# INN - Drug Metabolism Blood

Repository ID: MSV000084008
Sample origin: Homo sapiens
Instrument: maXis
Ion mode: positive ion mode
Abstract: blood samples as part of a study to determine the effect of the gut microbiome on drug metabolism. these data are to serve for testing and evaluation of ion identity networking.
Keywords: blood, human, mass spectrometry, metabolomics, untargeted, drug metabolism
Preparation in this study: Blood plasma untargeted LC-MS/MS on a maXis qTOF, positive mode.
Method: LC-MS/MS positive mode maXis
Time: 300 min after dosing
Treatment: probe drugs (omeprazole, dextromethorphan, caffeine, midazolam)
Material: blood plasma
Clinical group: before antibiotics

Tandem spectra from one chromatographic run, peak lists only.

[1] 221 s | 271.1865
strong (>30%): 271.1863
medium (5-30%): 109.0993 135.0026 135.0421 187.1229 213.1627 214.9140 224.1739 245.8026 251.0130

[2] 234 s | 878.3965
strong (>30%): 308.1271
medium (5-30%): 309.1306 326.1324 593.2657 594.2615

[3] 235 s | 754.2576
strong (>30%): 299.1405 584.2629
medium (5-30%): 255.1548 286.1320 287.1304 300.1416 438.1187 440.1165 450.1124 468.1183 470.1381 545.0916 584.1611 585.2601 736.2571
weak (<5%): 615.2396 615.9247 651.7115

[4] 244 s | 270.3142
strong (>30%): 120.0195 167.1411 227.2011 254.2513

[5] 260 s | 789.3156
strong (>30%): 184.0721
medium (5-30%): 86.0928 136.0726 185.0673 252.8575 287.1387 298.1297 299.1361 494.8851 503.1904 599.7549 620.1867 672.7914 705.9073 725.0087 746.9687 764.9200 787.6744

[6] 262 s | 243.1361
strong (>30%): 243.1340
medium (5-30%): 179.9589 203.0970 236.8669 237.0236 239.8801

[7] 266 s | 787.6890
strong (>30%): 184.0718
medium (5-30%): 125.0002 129.0986 185.0806 222.1194 293.0732 405.8465 491.1913 499.2368 520.6816 570.9094 599.3847 616.1962 643.7147 742.8245 748.9415 764.9766
weak (<5%): 225.0510

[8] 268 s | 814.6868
strong (>30%): 184.0749
medium (5-30%): 185.0753 186.0802 341.3087 390.3783 467.7950 488.3702 508.3118 514.1459 587.2773 603.6077 652.1978 667.3542 672.6501 717.1038 746.3067 765.3965 781.8638

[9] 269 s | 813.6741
strong (>30%): 184.0723
medium (5-30%): 183.8582 185.0768 653.5244
weak (<5%): 114.9478 186.0752 233.8603 324.3335 609.7245 640.7305 663.6385 752.5876 759.1212 769.5287 771.6298 776.4346 777.9859 795.0252

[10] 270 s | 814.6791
strong (>30%): 184.0723
medium (5-30%): 184.0480 185.0748 648.4700 716.6384 814.6839
weak (<5%): 324.8680 346.1545 477.0345 521.0651 541.2249 615.4397 630.6130 634.1478 667.3227 686.7413 792.9948 795.6719

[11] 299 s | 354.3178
strong (>30%): 331.3022
medium (5-30%): 75.0258 99.0619 99.1202 113.0836 114.0754 121.0692 127.0907 131.0876 146.9274 257.0683 271.0831 271.2475 313.2940 317.0201 332.3174 351.3234 352.3635

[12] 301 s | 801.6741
strong (>30%): 184.0740
medium (5-30%): 185.0660 799.6797 801.6796
weak (<5%): 86.0968 125.0009 184.0479 188.0035 283.1223 299.1326 329.3078 404.9925 453.7262 575.1398 629.1880 645.9705 710.6703 764.3532

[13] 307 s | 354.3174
strong (>30%): 99.0627 313.2968 331.3029
medium (5-30%): 75.0243 93.0373 131.0870 139.1484 209.2152 253.2901 272.9398 278.2597 279.2390 295.2892 315.0601 316.3065 332.3018 349.3098 350.3155

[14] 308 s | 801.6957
strong (>30%): 184.0726
medium (5-30%): 799.6726 801.6862
weak (<5%): 124.9970 185.0742 254.1420 324.8094 406.1427 467.3098 474.7000 504.9468 780.9504 798.6800

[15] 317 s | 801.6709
strong (>30%): 184.0742
medium (5-30%): 185.0761 801.6818

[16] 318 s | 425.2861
strong (>30%): 425.2873
medium (5-30%): 123.0400 160.9949 167.1418 179.1379 184.9534 213.1477 267.8809 304.2346 307.2570 336.9705 337.1669 376.8282 384.8021 386.1796 417.7649

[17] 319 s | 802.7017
strong (>30%): 184.0731
medium (5-30%): 185.0765 802.6917
weak (<5%): 186.0765 800.6728

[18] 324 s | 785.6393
strong (>30%): 184.0734
medium (5-30%): 185.0757

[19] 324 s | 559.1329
strong (>30%): 559.1316
medium (5-30%): 207.0277 301.2100 374.1111 513.4836 557.2886 557.3793
weak (<5%): 161.1340 225.0611 268.9755 279.1568 307.1647 333.3463 339.2438 357.0653 358.0666 474.7000 476.6903

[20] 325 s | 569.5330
strong (>30%): 569.5322
medium (5-30%): 551.5193
weak (<5%): 239.2427 240.2392 282.2844 299.2352 311.3221 313.1270 317.2501 331.3040 377.1221 401.1391 416.3977 535.3345 538.1501 552.5301 566.5678 566.6243

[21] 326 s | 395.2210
strong (>30%): 313.1671 331.1761 349.1850 367.2007 369.1916 372.2032
medium (5-30%): 143.0053 157.0349 173.0148 184.0738 185.0113 187.0251 199.0041 209.0795 314.1664 333.1806 351.1866 368.1991

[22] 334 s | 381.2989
strong (>30%): 381.2990
medium (5-30%): 156.1373 184.0728 197.0073 264.2656 313.3009 379.1606 379.2356
weak (<5%): 219.0328

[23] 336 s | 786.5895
strong (>30%): 184.0733
medium (5-30%): 185.0783
weak (<5%): 786.5969

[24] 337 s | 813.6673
strong (>30%): 184.0731
weak (<5%): 185.0771

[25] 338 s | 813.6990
strong (>30%): 184.0729
weak (<5%): 185.0775

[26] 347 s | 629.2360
strong (>30%): 331.1027 629.2363
medium (5-30%): 227.0991 332.1085 343.1025 344.1058 627.5046
weak (<5%): 212.8645 300.1348 314.0944 356.1028 415.2179 482.3507 495.3329 567.2052 583.2386 627.3471 627.4160

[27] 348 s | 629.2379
strong (>30%): 331.1016 343.1015 629.2307
medium (5-30%): 145.0963 167.0541 241.1004 277.3024 306.1170 317.1320 332.1060 333.3376 344.1058 374.9356 466.1633 519.3774 584.2583 587.3283 626.3486

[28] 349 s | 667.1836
strong (>30%): 631.1686 632.1709
medium (5-30%): 139.1554 287.2739 514.1442 530.0995 575.3913 588.1449 611.3436 629.2426 633.1744 639.2055 650.1754 652.1799 663.1544 665.1570 665.4557 667.1923

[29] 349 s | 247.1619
strong (>30%): 124.0864
medium (5-30%): 83.0596 125.0910 148.0931 164.9889 195.8716 203.1355 206.1396 214.8645 235.8972 247.1640

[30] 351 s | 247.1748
strong (>30%): 124.0858
medium (5-30%): 125.0644 125.0905 127.0719 148.0875 189.0481 190.1159 194.8730 212.1453 222.1507
weak (<5%): 107.9661

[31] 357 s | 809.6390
strong (>30%): 184.0736
medium (5-30%): 185.0738 626.5827
weak (<5%): 750.5756

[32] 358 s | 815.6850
strong (>30%): 184.0730
medium (5-30%): 185.0760 813.6829

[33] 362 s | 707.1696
strong (>30%): 707.1689
medium (5-30%): 447.1187
weak (<5%): 223.0645 279.1584 298.0664 324.9025 336.2590 355.0765 357.0579 361.0262 418.0451 446.1214 490.8635 510.7963 663.5674 688.9890 704.6146 705.4360

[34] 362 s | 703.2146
strong (>30%): 223.0648 225.0382 297.0935 355.0702 357.0719 359.0319 371.1017 429.0861 445.1155 447.1222 685.5546
medium (5-30%): 266.9966 285.0145 300.0722 313.8885 341.0227 356.0746 446.1235

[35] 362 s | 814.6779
strong (>30%): 184.0731
medium (5-30%): 185.0753 814.6886

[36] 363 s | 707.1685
strong (>30%): 707.1711
medium (5-30%): 343.0193 369.3415 445.1198 447.1202
weak (<5%): 186.1284 186.8943 206.8985 248.2428 300.0648 336.2472 361.0247 367.8727 371.1010 373.1004 446.1266 449.1252 704.5696

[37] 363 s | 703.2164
strong (>30%): 355.0682 371.0982 445.1212
medium (5-30%): 223.0553 247.1267 297.0821 299.0709 318.7722 357.0576 359.0283 372.0840 372.1191 395.1956 395.3755 429.0943 535.4379 615.4767 674.3959

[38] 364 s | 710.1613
strong (>30%): 707.1671 708.1714
medium (5-30%): 205.0641 205.9579 209.9929 243.9278 288.8162 341.0408 364.7651 418.7630 486.6797 497.6768 516.6955 548.6346 548.8116 654.8608 669.4493 691.5860

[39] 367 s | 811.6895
strong (>30%): 184.0738
medium (5-30%): 185.0787 809.6477
weak (<5%): 626.5909

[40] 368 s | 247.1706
strong (>30%): 124.0858 247.1716
medium (5-30%): 83.0598 118.9661 125.0888 165.1118 217.8860
weak (<5%): 189.1086

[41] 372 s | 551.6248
strong (>30%): 551.6276
medium (5-30%): 139.0032 190.9021 199.0942 218.8764 219.0338 241.1448 256.2666 282.2812 297.2796 329.1483 342.7739 369.3235 400.7553 422.2929 443.7395 510.9787 534.3954

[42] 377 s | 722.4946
strong (>30%): 685.4357 686.4400
medium (5-30%): 551.3266 663.4623
weak (<5%): 284.8165 496.2672 604.2272 607.3876 664.4797 687.4536

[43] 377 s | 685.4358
strong (>30%): 685.4370

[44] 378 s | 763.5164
strong (>30%): 101.0708 184.0746
medium (5-30%): 80.9475 102.0735 158.9633 169.0638 207.0947 217.1948 260.8172 327.9394 342.7727 434.1719 707.3504 747.0322 759.6705 760.5856 761.5223 763.5131

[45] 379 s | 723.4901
strong (>30%): 685.4346
medium (5-30%): 663.4478 686.4389 687.4449
weak (<5%): 495.2606 551.3331 664.4658 703.4472

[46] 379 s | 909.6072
strong (>30%): 124.0857 247.1677
medium (5-30%): 125.0832 247.8817 279.1895 281.9997 305.9744 306.9793 356.0608 358.8075 481.2926 545.6487 588.6676 618.5732 626.5164 685.4398 905.5252 907.5451

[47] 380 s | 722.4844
strong (>30%): 685.4370
medium (5-30%): 495.2642 551.3306 607.3908 663.4546 664.4548 686.4384 687.4429
weak (<5%): 383.1451 439.1987 553.3320 686.3716

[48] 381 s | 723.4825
strong (>30%): 685.4340 686.4390
medium (5-30%): 663.4521 664.4572
weak (<5%): 551.3361 607.3965 608.3946

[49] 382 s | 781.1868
strong (>30%): 184.0745 781.1850
medium (5-30%): 124.0859 206.8755 286.9983 291.0629 356.0815 357.0646 371.0989 372.1005 391.1342 415.0332 447.1253 538.8743 568.6400 623.7499 741.8733 779.6865

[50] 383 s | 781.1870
strong (>30%): 781.1864
medium (5-30%): 184.0744 299.0562 300.0619 355.0698 356.0664 357.0666 372.0980 429.0934 505.1039
weak (<5%): 282.0595 343.0130 371.1010 373.0916 431.0844 445.0927 446.1207 528.7897

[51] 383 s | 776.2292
strong (>30%): 184.0757 285.0152 297.0868 299.0601 341.0204 355.0694 356.0716 357.0675 359.0326 371.1004 372.1054 373.1035 429.0876
medium (5-30%): 225.0384 281.0512 298.0828 430.0856 446.1303

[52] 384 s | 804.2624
strong (>30%): 184.0719 801.6858
medium (5-30%): 115.0774 185.0743 216.9221 302.8912 338.9981 344.7690 419.3058 445.8864 501.0035 528.8486 615.1447 629.0946 682.9171 686.4493 750.5777 802.6653

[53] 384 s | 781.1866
strong (>30%): 781.1887
medium (5-30%): 184.0756 355.0694 371.1010 372.1079 373.1041 374.1005 504.1072
weak (<5%): 223.0613 268.0080 281.0525 299.0599 356.0754 430.0832 446.1174 447.1299 607.4077 778.2393

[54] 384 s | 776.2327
strong (>30%): 184.0716 223.0609 224.0675 267.0011 267.9940 281.0511 355.0695 356.0723 357.0760 360.0263 371.1054 372.1142 373.0962 429.0745 430.0869 445.1227 503.1163
medium (5-30%): 431.0699

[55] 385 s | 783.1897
strong (>30%): 184.0730 781.1846 783.1830
medium (5-30%): 124.0838 431.0934 559.5195 781.5636
weak (<5%): 122.0938 123.0803 125.0921 249.1065 285.0098 357.0780 374.1068 581.2933 664.4637 745.1934 781.0876

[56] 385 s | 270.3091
strong (>30%): 245.9554 254.2469

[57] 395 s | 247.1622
strong (>30%): 124.0866
medium (5-30%): 189.1136 206.1435 247.1640
weak (<5%): 80.9515 165.1114 232.8567

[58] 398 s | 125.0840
strong (>30%): 83.0612
medium (5-30%): 101.6251

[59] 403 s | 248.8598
strong (>30%): 124.0860
medium (5-30%): 80.9479 82.9423 107.9659 125.0917 165.1121 189.1130
weak (<5%): 166.1119 221.9175

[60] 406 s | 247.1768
strong (>30%): 124.0870
medium (5-30%): 125.0866 132.9872 160.0759 165.1209 181.9752 189.1229 190.9761 206.1425 230.1412
